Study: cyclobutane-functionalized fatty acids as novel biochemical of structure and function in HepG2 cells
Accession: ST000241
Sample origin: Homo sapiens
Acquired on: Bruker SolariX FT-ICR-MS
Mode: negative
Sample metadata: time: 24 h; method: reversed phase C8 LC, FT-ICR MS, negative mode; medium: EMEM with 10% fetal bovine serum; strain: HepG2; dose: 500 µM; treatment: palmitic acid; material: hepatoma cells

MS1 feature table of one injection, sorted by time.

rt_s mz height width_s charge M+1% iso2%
2582 793.516 1.2e5 30 - - -
2587 832.586 9.2e4 22 - - -
2587 830.562 8.6e4 17 - - -
2587 258.858 7.0e4 10 - - -
2589 807.576 9.5e4 15 - - -
2590 1397.888 1.2e5 15 - - -
2590 857.653 9.4e4 6 - - -
2596 804.543 9.8e4 14 - - -
2598 750.513 8.7e4 7 - - -
2598 764.506 1.3e5 22 - - -
2598 805.560 8.1e4 12 - - -
2599 827.084 1.3e5 69 - - -
2599 739.496 8.0e4 8 - - -
2603 819.531 1.0e5 6 - - -
2606 714.493 9.4e4 10 - - -
2609 830.560 1.1e5 20 - - -
2609 764.506 1.1e5 13 - - -
2609 807.576 9.4e4 13 - - -
2610 793.515 1.2e5 28 - - -
2613 1372.882 1.3e5 6 - - -
2613 749.566 9.3e4 21 - - -
2615 459.197 8.0e4 12 - - -
2615 742.523 7.9e4 12 - - -
2616 845.513 9.3e4 17 - - -
2617 870.524 1.1e5 26 - - -
2618 805.561 1.1e5 32 - - -
2621 981.098 1.2e5 16 - - -
2622 804.543 1.2e5 6 - - -
2627 819.531 9.3e4 13 - - -
2628 764.505 1.2e5 6 - - -
2629 739.495 1.2e5 22 - - -
2633 857.653 9.9e4 18 - - -
2636 764.506 1.0e5 17 - - -
2639 832.588 1.2e5 13 - - -
2641 739.496 9.8e4 8 - - -
2646 804.543 1.1e5 19 - - -
2648 649.266 8.2e4 11 - - -
2650 741.512 1.1e5 9 - - -
2650 714.493 1.0e5 13 - - -
2653 1453.935 1.2e5 9 - - -
2654 671.068 1.2e5 9 - - -
2655 830.560 1.3e5 12 - - -
2660 793.517 8.1e4 5 - - -
2665 716.509 9.5e4 9 - - -
2666 896.539 8.8e4 7 - - -
2672 793.516 7.7e4 10 - - -
2673 855.571 1.1e5 7 - - -
2673 857.653 8.5e4 4 - - -
2674 742.521 9.3e4 6 - - -
2676 832.586 7.5e4 6 - - -
2681 870.525 1.0e5 8 - - -
2685 671.068 1.3e5 63 - - -
2686 981.099 1.1e5 6 - - -
2691 844.510 1.3e5 4 - - -
2691 767.526 8.5e4 4 - - -
2692 749.565 1.0e5 21 - - -
2695 778.532 1.3e5 57 - - -
2702 793.516 9.0e4 12 - - -
2702 855.574 8.2e4 15 - - -
2706 830.565 8.1e4 5 - - -
2711 648.582 7.1e4 12 - - -
2712 738.492 1.3e5 20 - - -
2712 855.573 1.1e5 13 - - -
2712 1422.892 1.0e5 4 - - -
2713 1402.911 1.2e5 5 - - -
2716 459.197 7.3e4 11 - - -
2722 716.509 8.2e4 6 - - -
2723 740.508 1.3e5 65 - - -
2724 832.588 1.3e5 19 - - -
2727 830.559 1.1e5 17 - - -
2735 740.508 1.2e5 11 - - -
2739 793.517 9.2e4 26 - - -
2740 1451.937 1.3e5 9 - - -
2740 749.565 9.4e4 13 - - -
2745 742.523 1.2e5 7 - - -
2745 778.532 1.2e5 12 - - -
2748 832.587 1.1e5 15 - - -
2749 738.492 1.1e5 18 - - -
2752 844.511 1.3e5 70 - - -
2756 767.525 8.7e4 27 - - -
2758 870.525 1.0e5 21 - - -
2759 749.564 1.1e5 6 - - -
2763 981.102 9.7e4 13 - - -
2768 832.587 1.2e5 29 - - -
2768 742.523 1.2e5 25 - - -
2772 870.524 8.9e4 13 - - -
2773 738.492 7.6e4 7 - - -
2773 716.508 7.5e4 10 - - -
2775 740.507 1.1e5 38 - - -
2776 855.573 9.4e4 24 - - -
2779 805.560 9.4e4 15 - - -
2781 768.538 8.3e4 9 - - -
2782 671.068 1.2e5 38 - - -
2782 718.521 7.5e4 9 - - -
2787 742.523 1.1e5 6 - - -
2789 827.084 1.3e5 26 - - -
2790 830.559 9.6e4 14 - - -
2796 981.099 1.1e5 29 - - -
2797 857.653 1.2e5 55 - - -
2799 778.532 1.0e5 28 - - -
